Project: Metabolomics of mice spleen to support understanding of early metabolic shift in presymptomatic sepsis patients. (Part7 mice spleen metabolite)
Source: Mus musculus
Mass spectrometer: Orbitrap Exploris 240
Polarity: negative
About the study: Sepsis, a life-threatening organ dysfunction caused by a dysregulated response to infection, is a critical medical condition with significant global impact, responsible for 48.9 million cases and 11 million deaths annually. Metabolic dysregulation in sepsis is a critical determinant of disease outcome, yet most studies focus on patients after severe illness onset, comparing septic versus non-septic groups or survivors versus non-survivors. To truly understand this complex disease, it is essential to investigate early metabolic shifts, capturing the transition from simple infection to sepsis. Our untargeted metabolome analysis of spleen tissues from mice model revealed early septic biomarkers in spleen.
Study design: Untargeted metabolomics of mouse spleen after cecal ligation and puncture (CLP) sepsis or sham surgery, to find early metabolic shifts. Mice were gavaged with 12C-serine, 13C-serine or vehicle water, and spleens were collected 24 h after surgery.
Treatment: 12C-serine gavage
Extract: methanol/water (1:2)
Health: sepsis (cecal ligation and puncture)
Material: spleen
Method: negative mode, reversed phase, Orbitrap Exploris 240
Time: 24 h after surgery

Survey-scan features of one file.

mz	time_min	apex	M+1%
125.873	0.10	8.4e5	-
211.918	0.15	6.1e5	3
135.902	0.17	1.8e6	-
125.873	0.17	9.6e5	-
177.957	0.17	5.0e5	-
135.902	0.20	1.6e6	-
231.932	0.24	7.1e5	-
187.942	0.24	5.8e5	-
146.939	0.25	2.2e6	2
190.928	0.25	1.2e6	3
102.949	0.25	7.2e5	-
336.859	0.25	4.9e5	-
132.868	0.30	1.5e6	-
134.865	0.30	1.5e6	-
136.863	0.30	4.9e5	-
155.874	0.34	7.2e5	-
125.873	0.54	1.4e6	-
127.870	0.61	8.7e5	-
137.899	0.61	6.4e5	-
127.870	0.68	8.5e5	-
125.873	0.77	1.6e6	-
135.902	0.78	2.1e6	-
215.868	0.78	1.8e6	-
217.866	0.78	1.2e6	2
127.870	0.78	1.0e6	3
125.873	0.88	1.5e6	-
127.870	0.88	9.3e5	-
235.926	0.92	3.4e6	-
145.931	0.92	3.2e6	2
198.936	0.92	1.5e6	2
180.973	0.92	6.4e5	-
225.897	0.93	3.0e6	-
135.902	0.93	2.6e6	1
227.894	0.93	9.7e5	3
197.902	0.93	8.1e5	-
134.865	0.94	7.8e5	-
178.978	0.95	4.6e6	-
206.973	0.95	3.6e6	-
155.874	0.95	7.0e5	-
68.996	0.95	5.8e5	-
157.872	0.95	5.0e5	-
134.988	0.96	4.8e5	-
207.931	1.00	1.3e6	-
102.949	1.00	5.2e5	2
174.956	1.02	7.6e6	3
158.978	1.02	7.6e6	12
272.959	1.02	4.1e6	27
288.937	1.02	1.7e6	15
146.961	1.02	1.6e6	2
304.908	1.02	1.0e6	18
402.917	1.02	5.8e5	30
155.874	1.06	8.4e5	-
145.098	1.07	1.0e6	-
96.970	1.08	1.2e7	-
112.986	1.08	1.1e7	2
128.960	1.08	6.5e6	-
164.957	1.08	2.1e6	-
280.908	1.08	2.1e6	-
286.874	1.08	1.8e6	-
180.931	1.08	1.8e6	-
270.900	1.08	1.3e6	-
196.947	1.08	1.1e6	-
348.896	1.08	1.1e6	-
180.973	1.08	9.3e5	-
248.960	1.08	8.0e5	-
232.130	1.08	5.7e5	-
140.012	1.11	4.3e6	-
102.957	1.11	5.9e5	-
197.808	1.12	6.3e7	2
195.811	1.12	5.2e7	2
160.842	1.12	1.6e7	2
201.802	1.12	6.2e6	-
164.836	1.12	5.3e6	3
259.022	1.12	3.2e6	9
104.035	1.12	3.0e6	3
132.868	1.12	2.0e6	-
134.865	1.12	1.5e6	-
216.135	1.12	1.3e6	11
158.847	1.12	8.5e5	-
136.863	1.12	5.7e5	-
132.030	1.13	7.6e6	4
193.816	1.13	2.8e6	-
131.046	1.13	1.7e6	5
202.079	1.13	1.4e6	14
207.837	1.13	1.3e6	-
286.978	1.13	1.2e6	-
225.062	1.13	1.2e6	9
205.840	1.13	1.1e6	-
271.004	1.13	9.0e5	-
88.040	1.13	5.2e5	-
163.847	1.13	5.2e5	-
179.056	1.13	5.0e5	-
124.007	1.14	3.7e7	2
249.022	1.14	2.3e6	-
154.062	1.14	2.0e6	5
228.064	1.15	1.8e6	7
168.043	1.15	1.8e6	5
191.020	1.15	1.3e6	6
110.985	1.15	1.2e6	-
147.030	1.15	5.9e5	-
307.073	1.15	5.4e5	-
231.932	1.16	1.8e7	-
187.942	1.16	1.5e7	-
214.049	1.16	2.3e6	6
232.931	1.16	1.8e6	16
188.942	1.16	1.3e6	16
191.067	1.16	1.2e6	7
229.937	1.16	9.4e5	-
157.931	1.16	9.4e5	-
185.947	1.16	7.6e5	-
143.952	1.16	6.4e5	-
175.942	1.16	4.7e5	-
218.078	1.17	2.2e6	8
241.094	1.17	1.2e6	12
196.029	1.17	5.7e5	-
161.057	1.18	2.0e6	7
112.986	1.18	1.7e6	-
324.094	1.18	1.6e6	-
274.141	1.18	1.5e6	15
201.052	1.18	9.6e5	-
145.062	1.19	6.0e6	5
195.051	1.19	2.4e6	7
225.099	1.19	2.0e6	10
175.072	1.20	1.6e7	7
173.104	1.20	7.1e6	6
219.062	1.20	6.3e6	7
118.051	1.20	3.2e6	-
202.084	1.20	1.6e6	10
74.025	1.20	7.3e5	-
245.043	1.21	3.9e6	7
189.052	1.21	3.3e6	7
302.101	1.21	2.7e6	11
131.083	1.21	1.8e6	6
165.041	1.21	1.6e6	-
128.035	1.21	1.2e6	6
242.080	1.21	1.2e6	11
171.041	1.21	8.2e5	7
146.046	1.23	1.6e7	6
246.073	1.23	8.0e5	9
102.056	1.23	5.5e5	-
205.083	1.24	4.5e6	8
300.040	1.24	1.5e6	8
135.030	1.24	1.2e6	4
179.056	1.24	9.9e5	6
367.105	1.24	9.5e5	13
89.024	1.24	5.8e5	-
323.079	1.24	5.4e5	-
126.905	1.25	4.7e6	-
232.094	1.25	1.8e6	8
224.804	1.25	7.0e5	-
226.801	1.25	5.0e5	-
215.033	1.26	3.4e6	6
68.996	1.26	1.1e6	-
247.057	1.26	8.5e5	8
229.047	1.26	7.3e5	8
333.178	1.26	6.0e5	11
260.137	1.26	5.4e5	9
209.067	1.27	6.8e5	8
247.041	1.27	5.4e5	7
203.067	1.28	4.2e6	7
323.060	1.28	7.0e5	-
293.049	1.28	6.4e5	9
303.921	1.29	5.1e5	6
160.842	1.30	9.6e5	2
244.142	1.31	1.3e6	11
260.089	1.32	6.5e5	10
256.060	1.34	6.7e6	9
334.076	1.34	2.6e6	12
406.112	1.34	2.6e6	14
216.099	1.34	1.8e6	8
175.072	1.34	1.8e6	6
233.078	1.34	1.5e6	9
145.062	1.34	1.0e6	5
283.079	1.34	8.1e5	9
185.022	1.35	7.2e6	5
273.911	1.35	6.0e5	-
309.887	1.35	5.7e5	-
301.163	1.36	5.2e5	11
368.059	1.36	4.9e5	11
152.002	1.36	4.8e5	-
157.037	1.37	7.8e5	4
300.040	1.38	2.1e6	9
189.088	1.39	1.6e6	8
273.121	1.39	6.3e5	11
132.868	1.39	4.8e5	-
246.110	1.40	8.6e5	-
261.073	1.41	2.1e6	9
233.078	1.44	2.3e6	9
235.040	1.44	7.1e5	7
287.052	1.45	1.5e6	11
111.020	1.45	5.7e5	-
159.078	1.46	5.1e6	7
219.099	1.46	1.9e6	9
302.147	1.46	1.6e6	13
203.067	1.46	1.5e6	7
185.057	1.46	6.8e5	7
256.060	1.47	2.2e6	9
334.076	1.47	2.0e6	11
380.168	1.47	2.0e6	16
178.978	1.50	7.7e5	-
225.897	1.52	9.7e5	-
135.902	1.52	7.6e5	-
125.873	1.52	7.3e5	-
206.973	1.52	6.9e5	5
217.866	1.52	5.2e5	-
445.053	1.53	7.8e5	-
302.055	1.54	6.8e5	-
247.094	1.55	7.9e6	9
231.932	1.55	2.6e6	-
189.088	1.55	2.5e6	-
425.081	1.55	2.4e6	16
274.105	1.55	2.3e6	-
261.073	1.55	2.2e6	-
187.942	1.55	2.1e6	-
244.167	1.55	2.1e6	11
243.062	1.55	1.8e6	-
203.067	1.55	1.6e6	7
216.099	1.55	1.4e6	13
159.078	1.55	1.3e6	-
383.077	1.55	1.2e6	-
199.072	1.55	1.2e6	-
88.040	1.55	1.1e6	-
219.099	1.55	9.9e5	-
191.050	1.55	9.9e5	-
229.083	1.55	8.7e5	-
202.079	1.55	7.5e5	18
185.057	1.55	7.3e5	-
177.034	1.55	6.2e5	-
233.078	1.55	4.9e5	-
226.996	1.56	1.3e7	6
305.013	1.56	7.4e6	9
173.009	1.56	6.5e6	7
112.986	1.56	5.6e6	3
99.009	1.56	2.7e6	4
347.026	1.56	2.1e6	13
191.020	1.56	1.4e6	6
129.019	1.56	1.4e6	5
365.036	1.56	1.1e6	11
142.999	1.56	1.0e6	7
111.009	1.56	9.9e5	7
254.015	1.56	8.4e5	8
208.986	1.56	7.7e5	6
287.002	1.56	7.2e5	11
112.988	1.56	7.0e5	-
71.014	1.56	5.5e5	-
253.131	1.57	3.2e6	12
166.018	1.58	1.3e7	4
358.045	1.58	1.0e6	12
133.014	1.60	1.9e6	4
275.089	1.62	2.3e6	10
125.873	1.65	5.6e5	-
315.885	1.65	4.7e5	-
215.868	1.74	1.3e6	1
135.902	1.74	1.3e6	1
125.873	1.74	1.1e6	2
235.926	1.75	1.8e6	5
225.897	1.75	1.6e6	4
207.931	1.75	6.2e5	2
178.978	1.76	9.9e5	4
132.868	1.76	5.0e5	-
206.973	1.78	9.2e5	5
230.115	1.78	9.1e5	9
358.209	1.79	1.4e6	16
332.068	1.83	4.2e6	13
260.994	1.83	1.2e6	-
378.073	1.83	9.4e5	14
217.004	1.83	8.2e5	-
288.078	1.83	7.9e5	12
68.996	1.83	7.7e5	-
403.141	1.83	5.7e5	-
262.003	1.83	5.5e5	-
145.931	1.85	1.9e6	2
276.139	1.85	4.8e5	13
215.869	1.87	1.1e6	-
125.873	1.87	9.5e5	-
217.866	1.87	7.0e5	-
127.870	1.87	6.3e5	-
203.104	1.91	7.5e6	8
327.969	1.91	1.4e6	11
337.997	1.91	9.6e5	11
348.026	1.91	9.3e5	11
173.093	1.91	5.9e5	8
272.173	1.92	1.3e6	12
125.873	1.95	8.2e5	-
317.937	1.99	1.2e6	8
225.897	2.03	1.5e6	-
215.868	2.03	1.3e6	2
125.873	2.03	1.2e6	2
227.894	2.03	5.1e5	4
174.041	2.08	8.1e5	7
89.024	2.09	6.1e6	3
231.968	2.09	1.4e6	4
243.968	2.09	1.1e6	-
187.042	2.09	5.8e5	-
171.947	2.09	5.6e5	-
68.996	2.09	5.3e5	-
231.099	2.12	2.4e6	9
244.130	2.16	1.2e6	11
217.119	2.21	2.9e6	10
341.984	2.21	9.8e5	12
352.013	2.21	7.0e5	12
362.042	2.21	5.7e5	13
127.870	2.23	5.6e5	-
306.050	2.26	7.3e5	9
100.934	2.27	6.2e5	-
215.868	2.30	1.2e6	2
145.931	2.32	2.1e6	-
396.012	2.33	2.1e6	16
231.932	2.33	1.5e6	-
292.966	2.33	1.4e6	-
187.942	2.33	1.2e6	-
148.044	2.33	6.2e5	4
451.905	2.33	4.9e5	25
442.017	2.34	7.3e5	17
125.873	2.39	1.3e6	-
127.870	2.39	8.3e5	-
100.934	2.41	1.5e6	-
129.936	2.41	5.7e5	-
258.182	2.49	2.3e6	12
306.077	2.49	2.0e6	11
68.996	2.49	7.6e5	-
111.020	2.50	5.8e5	4
125.873	2.57	1.5e6	-
128.035	2.63	5.3e5	5
252.900	2.63	4.9e5	-
262.929	2.64	4.8e5	5
137.899	2.65	5.1e5	-
100.934	2.65	4.8e5	-
125.873	2.66	1.4e6	-
258.182	2.72	2.7e6	12
178.978	2.72	9.4e5	-
206.973	2.72	8.4e5	-
267.146	2.77	1.3e6	12
207.837	2.81	6.1e5	-
205.840	2.81	6.0e5	-
100.934	2.81	5.1e5	-
125.873	2.82	1.6e6	-
137.899	2.82	5.5e5	-
245.114	3.04	1.1e6	13
68.996	3.07	4.9e5	-
332.031	3.08	8.4e5	12
322.003	3.08	7.2e5	11
187.109	3.09	2.3e6	9
311.974	3.09	6.1e5	10
215.868	3.21	1.9e6	2
125.873	3.21	1.5e6	2
242.078	3.34	1.3e6	10
68.996	3.34	5.1e5	-
125.873	3.40	1.3e6	-
125.873	3.46	1.6e6	-
217.866	3.46	1.2e6	3
127.870	3.46	1.0e6	-
207.837	3.46	5.2e5	-
205.840	3.46	5.1e5	-
100.934	3.46	4.9e5	-
173.093	3.55	1.8e6	7
145.931	3.55	1.8e6	-
225.897	3.68	2.4e6	4
135.902	3.68	1.8e6	-
207.931	3.68	8.3e5	-
197.902	3.68	6.4e5	-
137.899	3.68	5.7e5	-
244.130	3.78	9.5e5	12
360.099	3.84	2.2e6	17
275.010	3.84	1.7e6	-
406.104	3.84	6.6e5	17
68.996	3.84	6.2e5	-
125.873	3.89	1.1e6	-
225.897	3.92	2.3e6	-
215.869	3.92	1.7e6	2
127.870	3.92	8.8e5	2
227.894	3.92	7.2e5	4
285.073	4.03	1.1e6	-
187.109	4.03	7.9e5	9
235.926	4.12	2.2e6	5
145.931	4.15	2.8e6	2
275.010	4.16	2.1e6	-
316.109	4.18	1.3e6	13
231.020	4.18	1.2e6	4
68.996	4.18	6.6e5	-
360.099	4.19	7.0e6	16
406.104	4.19	2.9e6	17
491.194	4.19	2.5e6	23
276.018	4.19	1.5e6	8
445.188	4.19	1.3e6	21
265.989	4.19	7.0e5	8
576.283	4.19	5.7e5	31
284.026	4.19	5.2e5	12
217.119	4.26	1.1e6	10
135.031	4.28	5.1e6	6
235.926	4.32	2.3e6	5
286.189	4.32	9.2e5	13
225.897	4.33	1.6e6	3
135.902	4.33	1.3e6	2
206.973	4.33	9.2e5	5
215.868	4.34	7.6e5	2
125.873	4.34	6.3e5	-
178.978	4.35	7.7e5	-
226.083	4.40	9.1e5	9
272.089	4.40	7.2e5	-
